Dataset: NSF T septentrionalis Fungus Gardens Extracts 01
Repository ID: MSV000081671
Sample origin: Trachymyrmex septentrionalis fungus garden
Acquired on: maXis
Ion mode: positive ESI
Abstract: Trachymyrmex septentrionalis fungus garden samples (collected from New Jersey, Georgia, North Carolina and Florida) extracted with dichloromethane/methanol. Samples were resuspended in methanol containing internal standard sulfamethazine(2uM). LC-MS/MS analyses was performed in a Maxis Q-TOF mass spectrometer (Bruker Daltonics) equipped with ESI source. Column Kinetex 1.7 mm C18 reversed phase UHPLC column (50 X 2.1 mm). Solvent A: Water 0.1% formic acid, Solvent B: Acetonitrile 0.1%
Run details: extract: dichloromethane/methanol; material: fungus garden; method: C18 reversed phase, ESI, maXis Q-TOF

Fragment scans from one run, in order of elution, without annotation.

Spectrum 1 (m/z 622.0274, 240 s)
mz,intensity
178.088,10
207.072,10
228.109,9
232.098,10
239.115,17
250.045,11
287.168,9
304.020,11
314.138,9
365.135,10
425.100,10
477.995,9
493.195,10
539.354,10
540.011,9
576.217,11
619.223,11
622.027,100

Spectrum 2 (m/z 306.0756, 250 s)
mz,intensity
173.132,1
178.073,1
183.120,2
185.096,2
204.948,1
229.086,1
234.053,1
235.062,3
253.146,2
263.057,35
264.061,14
265.065,2
278.088,1
291.054,10
292.057,7
293.098,1
303.125,1
306.076,100

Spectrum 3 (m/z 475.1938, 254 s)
mz,intensity
204.148,18
205.044,81
206.048,27
229.123,19
230.087,18
242.200,17
257.131,16
258.049,16
266.079,83
267.097,20
283.070,20
309.083,17
313.158,24
359.103,19
437.240,19
440.279,19
443.182,16
475.193,100

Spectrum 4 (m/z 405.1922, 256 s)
mz,intensity
178.094,35
181.083,39
194.094,100
203.967,20
209.115,80
215.143,16
227.132,14
229.184,16
235.137,18
293.145,15
325.234,14
343.159,22
345.203,24
347.130,15
366.953,16
387.231,22
403.187,18
403.252,17

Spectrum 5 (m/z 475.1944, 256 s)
mz,intensity
175.149,7
196.095,8
203.110,11
205.046,85
206.049,17
211.110,8
213.078,11
220.098,7
231.121,8
241.147,7
266.075,37
279.183,8
339.213,8
357.239,9
363.225,8
446.173,9
460.168,11
475.193,100

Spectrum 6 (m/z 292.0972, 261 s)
mz,intensity
182.056,12
184.111,12
204.101,13
211.062,9
220.076,11
233.968,12
244.106,10
247.067,9
248.073,67
249.072,22
260.073,18
263.051,19
276.069,14
277.073,100
278.077,28
279.082,18
281.114,10
292.100,95

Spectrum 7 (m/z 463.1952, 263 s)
mz,intensity
181.084,40
181.112,19
183.079,22
192.075,100
193.084,67
194.088,19
196.070,22
199.017,19
209.081,22
227.024,24
259.153,20
259.173,24
261.120,21
275.111,21
299.069,21
343.191,25
353.209,19
448.975,20

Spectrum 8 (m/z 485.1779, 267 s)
mz,intensity
183.068,41
191.105,29
192.079,35
193.085,100
194.088,15
204.109,17
205.046,27
216.073,12
216.115,12
221.117,72
222.123,12
227.149,8
232.075,13
255.128,9
263.137,9
271.835,9
302.124,9
347.063,9

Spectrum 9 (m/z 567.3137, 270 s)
mz,intensity
178.084,12
199.110,13
263.127,13
291.138,14
293.117,14
303.078,13
307.097,13
307.157,14
308.970,13
355.037,14
368.103,14
369.129,16
449.270,15
472.203,13
499.301,13
532.249,12
565.264,24
567.311,100

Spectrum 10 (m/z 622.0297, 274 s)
mz,intensity
177.067,14
209.120,23
218.161,16
235.065,15
292.955,12
317.172,17
319.146,13
349.205,14
371.061,16
373.155,12
391.159,14
407.255,13
477.120,13
487.169,14
585.280,14
619.301,31
620.337,13
622.027,100

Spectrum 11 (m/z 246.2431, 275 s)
mz,intensity
181.059,20
183.117,9
195.086,13
201.129,10
204.013,7
228.232,5
246.240,100

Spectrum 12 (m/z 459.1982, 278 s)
mz,intensity
176.048,14
189.087,11
205.050,34
224.060,13
225.089,13
227.065,11
231.094,21
250.087,21
251.095,16
251.243,11
265.155,13
269.095,19
341.181,13
349.067,11
363.116,11
379.228,11
387.230,11
459.196,100

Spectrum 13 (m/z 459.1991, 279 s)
mz,intensity
177.085,19
197.133,19
202.098,27
204.100,24
205.047,83
211.147,20
221.199,21
235.113,26
249.144,21
250.083,87
251.086,33
265.165,21
277.186,28
300.119,24
341.246,20
392.268,20
403.044,22
459.204,100

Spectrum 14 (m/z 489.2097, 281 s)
mz,intensity
195.117,16
205.049,27
207.103,20
219.062,24
223.141,18
234.078,17
250.106,20
256.971,18
259.207,20
279.159,17
281.093,35
295.217,20
300.990,16
388.288,16
421.267,18
425.300,18
487.300,21
489.208,100

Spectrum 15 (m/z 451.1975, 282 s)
mz,intensity
171.033,17
177.092,22
178.094,14
181.088,22
187.111,25
194.094,37
207.102,14
209.119,100
210.128,13
229.120,13
232.077,13
235.115,12
253.178,12
267.210,16
317.135,15
405.131,13
448.303,50
449.104,15

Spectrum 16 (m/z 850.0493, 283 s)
mz,intensity
194.040,8
196.095,7
318.174,10
344.664,10
348.989,8
365.192,7
369.229,7
416.180,7
459.204,10
489.212,7
513.755,10
516.190,11
527.144,8
619.242,8
620.054,10
805.016,9
807.904,10
808.005,100

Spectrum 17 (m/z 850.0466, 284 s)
mz,intensity
259.091,6
271.142,6
273.058,5
291.188,5
459.203,28
460.195,8
467.191,6
468.207,7
497.217,9
533.714,5
566.234,6
613.730,6
663.270,6
739.088,5
785.404,6
808.003,100
808.110,5
809.004,20

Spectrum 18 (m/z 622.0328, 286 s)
mz,intensity
181.043,12
194.076,12
217.113,13
229.123,12
247.163,12
257.127,14
283.108,14
299.224,13
299.947,12
319.125,13
351.183,12
479.222,12
509.708,13
558.017,14
575.297,19
619.264,12
620.356,12
622.026,100

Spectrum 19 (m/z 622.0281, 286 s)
mz,intensity
185.135,9
202.133,9
221.113,12
231.104,8
249.162,9
253.075,8
301.176,9
318.088,10
354.703,9
429.208,11
455.222,9
460.200,9
469.028,9
479.014,9
562.325,9
614.749,9
619.333,11
622.031,100

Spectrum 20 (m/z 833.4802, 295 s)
mz,intensity
233.117,4
329.134,10
347.176,4
401.094,3
480.483,4
483.329,4
525.241,4
527.332,100
527.445,4
528.341,30
529.244,7
529.302,7
529.339,13
530.252,8
531.219,6
537.480,5
545.343,4
551.264,4

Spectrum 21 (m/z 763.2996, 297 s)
mz,intensity
189.090,3
193.087,4
194.094,3
209.112,3
216.076,79
217.081,6
248.063,3
397.137,3
399.093,3
442.160,3
455.220,4
456.231,3
457.183,100
458.187,13
459.191,8
459.308,3
477.120,11
478.115,4

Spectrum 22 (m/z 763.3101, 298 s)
mz,intensity
193.087,10
194.093,12
201.052,5
216.076,39
217.076,11
218.085,6
248.064,6
263.164,4
397.130,5
426.213,4
457.181,100
458.183,20
459.194,4
461.156,5
462.056,5
465.184,4
477.114,27
506.040,4

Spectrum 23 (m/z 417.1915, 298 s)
mz,intensity
168.085,11
173.136,11
178.061,13
178.101,16
181.084,16
183.021,15
194.096,59
197.099,12
205.136,11
209.115,100
211.129,19
221.138,13
222.002,12
226.132,11
249.077,12
249.129,13
252.014,11
285.088,23

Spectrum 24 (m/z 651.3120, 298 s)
mz,intensity
227.108,19
246.964,17
272.161,17
277.214,23
305.191,18
309.197,23
337.108,21
341.140,21
343.207,22
345.169,100
347.181,22
399.131,19
410.201,19
412.847,18
433.248,18
552.260,18
589.262,20
601.195,19

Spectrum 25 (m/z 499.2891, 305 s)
mz,intensity
182.016,22
193.088,28
195.028,23
209.113,32
211.161,21
229.163,23
259.097,22
270.157,19
283.172,22
309.078,19
313.172,18
345.136,22
394.427,24
426.301,18
441.204,18
455.321,24
497.314,39
499.289,100

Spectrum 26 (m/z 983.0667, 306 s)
mz,intensity
209.079,14
225.131,15
311.152,15
399.150,14
417.139,17
457.183,17
461.185,15
465.264,15
468.184,15
527.228,18
570.302,15
611.275,17
671.462,16
718.225,19
758.150,14
761.165,20
844.372,18
922.017,100

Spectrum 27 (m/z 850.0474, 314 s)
mz,intensity
198.087,10
243.138,9
355.112,10
383.077,11
413.061,9
415.256,10
427.261,11
499.244,12
515.235,9
518.335,9
525.184,9
539.322,10
594.295,10
608.729,11
647.024,10
808.007,100
808.999,38
830.367,10

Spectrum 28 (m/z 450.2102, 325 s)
mz,intensity
179.071,14
179.111,5
181.090,19
185.137,8
188.147,20
194.093,12
199.070,7
209.117,100
210.126,16
217.159,6
221.149,5
330.170,15
331.170,7
339.195,6
387.090,5
390.187,30
391.194,8
450.214,20

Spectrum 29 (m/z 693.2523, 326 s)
mz,intensity
181.099,16
193.087,41
194.085,24
195.089,16
203.067,40
209.080,100
209.117,16
210.081,24
216.076,75
232.069,24
247.061,26
333.144,16
394.138,18
424.145,29
425.148,39
426.164,19
441.185,40
484.166,25

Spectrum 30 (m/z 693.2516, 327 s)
mz,intensity
177.054,15
193.086,22
194.087,13
203.067,19
209.021,13
209.079,51
216.076,61
217.083,26
221.117,13
232.071,15
247.053,23
248.058,17
336.167,13
424.147,100
425.155,43
484.168,23
485.186,17
556.295,12

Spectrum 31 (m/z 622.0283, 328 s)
mz,intensity
217.157,15
307.198,11
309.959,11
317.189,14
348.076,14
386.879,11
405.223,11
412.221,12
415.138,15
440.239,11
466.156,12
478.001,12
479.200,12
540.005,17
541.204,14
569.235,12
619.122,11
622.034,100

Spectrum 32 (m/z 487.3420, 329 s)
mz,intensity
173.158,9
185.134,8
187.153,19
205.153,19
216.080,9
219.138,11
221.153,9
222.130,8
251.143,11
265.194,9
271.134,9
285.195,9
333.208,11
375.259,8
441.336,26
442.339,14
446.118,9
487.338,100

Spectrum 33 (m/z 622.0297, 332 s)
mz,intensity
186.089,20
225.102,13
269.024,13
293.167,12
303.088,13
319.112,14
346.063,13
365.194,13
405.190,14
409.186,15
413.966,13
427.706,12
444.048,12
470.274,13
499.333,12
506.219,12
527.091,14
622.034,100

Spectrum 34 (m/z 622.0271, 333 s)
mz,intensity
209.109,9
235.102,14
269.114,10
313.193,10
318.141,10
327.969,10
329.159,9
379.250,10
401.201,9
427.261,10
462.108,10
474.657,10
508.280,12
523.313,16
556.729,12
575.277,9
598.993,12
622.022,100

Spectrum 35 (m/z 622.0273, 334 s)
mz,intensity
173.139,16
175.075,16
209.126,15
243.138,15
310.186,16
336.160,16
351.184,15
357.651,18
370.123,15
425.066,16
431.196,16
449.124,16
467.303,18
473.254,15
540.011,16
565.204,16
619.357,16
622.026,100

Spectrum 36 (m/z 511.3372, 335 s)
mz,intensity
177.056,7
191.106,8
193.098,8
199.111,8
274.938,9
275.132,8
295.125,7
303.067,8
317.165,9
331.209,8
356.015,8
389.189,8
415.030,10
447.270,9
449.228,10
468.348,8
509.326,7
511.332,100

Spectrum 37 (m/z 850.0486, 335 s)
mz,intensity
187.109,6
215.071,7
229.036,8
285.054,7
399.201,7
413.211,6
505.306,8
510.567,8
518.223,10
524.466,7
531.227,7
603.863,8
665.253,7
695.996,10
714.577,7
808.002,100
808.083,8
809.008,13

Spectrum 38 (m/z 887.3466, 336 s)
mz,intensity
178.960,13
181.099,12
201.052,100
216.075,47
315.085,13
321.238,14
331.112,20
337.122,12
387.282,13
395.146,21
396.144,13
429.171,15
455.166,30
458.325,13
557.240,22
699.407,13
713.239,12
775.413,12

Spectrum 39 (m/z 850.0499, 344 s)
mz,intensity
196.043,9
201.124,9
216.082,11
271.169,11
342.046,10
409.172,14
420.032,10
428.132,9
462.214,10
466.213,10
502.142,12
544.053,10
606.027,9
626.154,9
659.837,10
735.389,9
808.000,100
809.009,38

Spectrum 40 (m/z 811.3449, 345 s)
mz,intensity
169.053,12
191.111,14
209.120,12
216.076,90
217.080,23
242.062,13
265.158,13
283.167,12
409.177,12
416.205,12
425.152,100
426.154,54
427.161,42
471.570,14
507.239,12
703.340,14
751.305,20
763.012,17

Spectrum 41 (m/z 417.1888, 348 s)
mz,intensity
178.098,19
179.082,3
181.086,25
181.122,5
183.058,3
186.136,3
193.097,5
194.095,20
195.111,5
209.079,6
209.118,100
210.119,4
210.140,5
222.100,3
222.137,3
277.105,3
345.104,3
381.233,3

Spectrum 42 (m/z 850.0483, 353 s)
mz,intensity
217.098,7
225.093,8
242.121,7
309.148,8
311.201,7
318.956,8
334.165,7
437.190,66
438.198,22
439.210,7
445.099,8
447.208,7
494.246,7
546.216,9
547.273,7
808.002,100
808.093,7
809.011,14

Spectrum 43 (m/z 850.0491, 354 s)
mz,intensity
207.057,8
221.082,7
293.190,8
319.203,8
383.030,7
383.088,8
429.191,7
437.186,16
503.249,7
519.292,9
555.344,7
570.184,7
611.305,7
660.221,7
675.992,9
677.157,8
808.001,100
809.016,16

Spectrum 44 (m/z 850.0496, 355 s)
mz,intensity
209.086,15
209.119,8
245.146,8
264.168,8
284.186,9
307.122,10
324.129,8
397.257,10
437.206,15
438.193,9
483.270,10
587.342,9
750.286,9
791.353,9
807.998,100
809.006,19
847.281,8
847.488,11

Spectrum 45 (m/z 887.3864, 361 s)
mz,intensity
209.123,37
216.074,100
217.089,31
303.169,23
313.147,17
375.030,17
428.178,19
441.177,25
443.168,66
444.165,32
455.926,20
501.329,17
577.276,17
612.383,25
680.810,19
706.284,26
728.298,20
742.167,19

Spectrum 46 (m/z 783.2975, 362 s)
mz,intensity
193.088,24
200.093,3
201.056,7
216.076,100
217.081,11
218.081,3
309.982,3
337.103,75
338.100,7
391.094,3
409.160,27
410.171,11
427.176,3
431.111,4
469.189,6
541.394,4
628.250,4
781.476,3

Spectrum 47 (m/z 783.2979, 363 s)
mz,intensity
193.087,41
194.089,9
201.054,3
216.076,100
217.078,18
218.080,3
246.122,2
337.104,96
338.110,12
396.141,2
409.162,28
410.162,7
411.165,3
469.183,14
470.193,3

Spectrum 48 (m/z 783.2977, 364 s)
mz,intensity
193.086,34
194.086,6
216.075,100
217.078,11
337.105,59
338.110,12
339.113,2
409.164,23
410.166,9
469.179,7

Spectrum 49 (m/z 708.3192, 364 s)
mz,intensity
209.123,9
217.080,7
223.031,9
223.156,8
266.187,16
267.192,8
286.730,9
328.227,10
337.110,14
338.108,8
381.146,8
409.162,14
571.651,8
588.267,27
648.303,54
649.293,21
653.281,9
708.313,100

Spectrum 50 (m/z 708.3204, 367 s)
mz,intensity
193.089,19
216.077,14
247.054,14
266.196,18
275.222,23
284.212,13
323.115,14
325.103,18
348.186,14
357.167,21
454.128,15
466.252,17
486.269,14
529.826,18
588.284,31
648.301,66
649.303,38
708.314,100

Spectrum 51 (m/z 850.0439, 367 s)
mz,intensity
194.091,8
203.098,8
227.105,9
240.243,9
340.113,8
385.055,11
402.280,12
403.091,8
501.012,8
535.263,9
544.128,8
624.065,8
771.010,8
808.000,100
808.998,15
809.043,11
832.310,8
847.299,10

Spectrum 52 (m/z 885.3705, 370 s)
mz,intensity
209.113,19
211.121,15
245.165,13
247.240,16
297.115,17
442.204,13
456.866,13
467.242,17
511.137,12
526.331,13
549.320,13
563.492,13
662.247,13
765.341,14
807.354,12
816.239,12
825.350,33
885.372,100

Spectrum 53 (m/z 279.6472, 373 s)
mz,intensity
184.067,17
185.123,12
207.001,22
221.085,17
223.033,17
223.067,15
223.179,10
235.118,10
240.102,100

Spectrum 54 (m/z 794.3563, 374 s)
mz,intensity
167.067,8
232.094,7
292.203,10
293.208,12
337.107,9
338.035,8
427.204,8
472.165,10
494.256,8
539.310,13
549.602,10
572.195,10
613.340,7
615.301,9
675.311,11
734.336,54
735.340,22
794.354,100

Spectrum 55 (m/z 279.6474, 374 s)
mz,intensity
173.136,13
181.027,12
184.076,60
185.072,17
191.088,16
192.953,15
200.078,12
205.101,22
207.060,14
211.130,12
218.191,15
222.018,12
233.078,10
236.830,12
240.100,100
246.989,16
251.088,13
261.140,11

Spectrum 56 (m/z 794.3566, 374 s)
mz,intensity
207.117,7
215.110,6
221.132,9
269.131,6
292.206,25
352.232,7
356.115,7
383.131,8
483.277,7
511.298,6
594.257,6
614.377,6
674.313,12
676.325,10
700.255,6
734.330,25
735.351,11
794.357,100

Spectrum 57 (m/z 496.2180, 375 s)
mz,intensity
178.100,19
181.102,20
193.089,40
199.061,100
200.066,15
209.131,20
215.104,25
221.116,31
223.134,19
225.077,44
255.113,16
276.172,17
287.090,21
294.145,15
295.178,15
369.132,19
383.250,19
437.167,15

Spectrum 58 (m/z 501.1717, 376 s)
mz,intensity
176.151,9
198.101,8
199.064,10
215.066,14
216.076,100
227.085,10
240.057,8
240.099,9
249.073,27
259.148,11
278.194,7
291.076,10
357.189,7
382.186,7
400.215,8
417.935,8
449.295,7
483.304,8

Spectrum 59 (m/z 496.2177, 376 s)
mz,intensity
175.076,8
179.027,9
189.124,8
193.041,8
194.095,14
196.099,8
197.080,11
198.082,8
199.059,100
221.117,16
225.076,34
229.122,9
235.142,8
259.074,8
328.879,8
373.208,10
396.322,8
414.200,9

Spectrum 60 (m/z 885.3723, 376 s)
mz,intensity
170.105,18
183.117,15
210.117,16
211.108,18
297.147,16
301.182,16
329.131,15
342.137,16
385.289,18
426.660,17
501.191,15
511.168,16
633.288,17
664.900,16
745.465,16
825.336,22
825.375,15
885.369,100

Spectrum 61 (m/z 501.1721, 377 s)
mz,intensity
196.100,13
201.054,17
208.037,46
216.077,100
233.079,13
237.100,10
249.077,22
258.910,10
261.032,11
262.079,11
264.135,10
269.193,15
281.076,11
418.302,10
426.180,11
435.200,13
446.261,10
485.294,10

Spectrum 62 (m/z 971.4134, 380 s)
mz,intensity
181.090,16
217.159,14
246.126,15
257.151,14
285.148,14
291.948,14
341.685,16
355.149,16
365.115,14
383.221,13
411.225,15
479.298,15
501.195,18
531.177,13
671.318,14
693.358,15
911.400,16
971.416,100

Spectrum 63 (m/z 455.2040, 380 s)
mz,intensity
177.054,15
184.051,19
201.169,13
215.072,79
216.077,20
231.061,14
242.110,14
246.082,100
249.149,16
255.129,16
285.171,15
289.220,14
300.144,16
301.123,13
321.210,14
372.162,14
398.287,15
439.282,14

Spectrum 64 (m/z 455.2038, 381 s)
mz,intensity
184.056,24
203.186,16
204.175,20
207.140,22
210.141,19
215.069,100
215.124,17
226.149,21
246.085,78
247.096,27
249.129,15
266.067,22
279.111,15
295.157,15
321.215,27
328.956,16
342.212,16
413.208,15

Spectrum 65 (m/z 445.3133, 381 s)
mz,intensity
177.091,6
197.072,5
208.112,4
215.175,5
217.159,7
232.102,7
245.100,5
253.169,5
267.172,5
282.103,5
299.200,5
300.144,5
309.132,5
315.005,5
349.025,4
355.653,6
366.146,4
445.314,100

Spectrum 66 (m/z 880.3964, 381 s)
mz,intensity
209.117,15
215.076,8
232.151,8
275.129,10
290.148,8
443.250,10
455.201,9
466.222,8
493.077,9
535.076,8
551.513,9
611.314,8
643.280,9
674.701,10
820.363,40
821.377,22
821.428,12
880.392,100

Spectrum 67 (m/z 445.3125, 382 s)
mz,intensity
185.115,6
195.078,7
204.073,7
206.103,8
215.139,6
245.132,10
249.158,7
254.136,10
305.217,10
314.903,7
369.921,9
371.030,6
373.040,6
391.171,6
397.327,7
405.166,7
406.300,7
445.316,100

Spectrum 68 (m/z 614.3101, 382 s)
mz,intensity
181.107,17
213.127,15
251.162,16
260.027,29
300.129,21
301.178,21
315.197,18
329.111,18
337.273,100
338.275,20
351.200,24
388.134,22
413.122,22
423.132,21
527.350,15
532.004,16
596.294,34
611.332,29

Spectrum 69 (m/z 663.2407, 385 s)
mz,intensity
174.090,17
183.057,10
203.031,11
205.089,9
258.158,10
365.230,10
368.188,10
449.210,12
455.137,22
468.197,10
538.349,9
539.974,9
540.271,9
573.754,13
625.332,10
648.197,10
661.260,9
663.235,100

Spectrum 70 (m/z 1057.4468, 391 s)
mz,intensity
231.143,14
378.242,12
383.175,11
389.150,13
457.239,12
473.174,12
487.163,17
494.309,12
501.111,13
547.477,13
567.316,18
686.331,11
697.220,12
712.820,12
858.452,12
895.505,11
941.327,13
1057.442,100

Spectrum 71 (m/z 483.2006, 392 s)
mz,intensity
186.147,10
193.054,14
193.085,100
194.094,14
199.065,15
201.128,14
207.071,11
208.108,37
209.115,13
211.116,15
227.178,16
265.155,13
270.957,11
285.218,15
310.075,10
402.276,11
421.301,13
481.255,14

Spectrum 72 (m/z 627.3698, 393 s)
mz,intensity
177.056,13
180.094,15
260.166,16
268.143,16
288.936,13
347.260,14
349.164,23
407.239,22
435.224,13
467.263,14
477.199,14
545.045,15
565.678,13
578.206,14
595.347,100
596.361,14
610.230,13
627.367,66

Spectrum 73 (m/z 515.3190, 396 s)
mz,intensity
209.113,11
211.107,12
221.079,10
227.085,10
241.141,38
243.157,14
249.166,14
263.085,14
297.164,33
298.177,10
327.274,12
333.156,10
356.015,10
358.023,15
453.328,10
465.296,10
497.248,9
515.319,100

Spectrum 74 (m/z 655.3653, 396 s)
mz,intensity
174.108,5
181.092,5
192.083,4
193.087,34
195.098,4
209.085,4
213.127,4
360.086,5
413.241,4
422.198,4
435.240,14
436.229,6
437.207,8
532.243,4
623.342,100
624.339,31
625.353,11
655.364,21
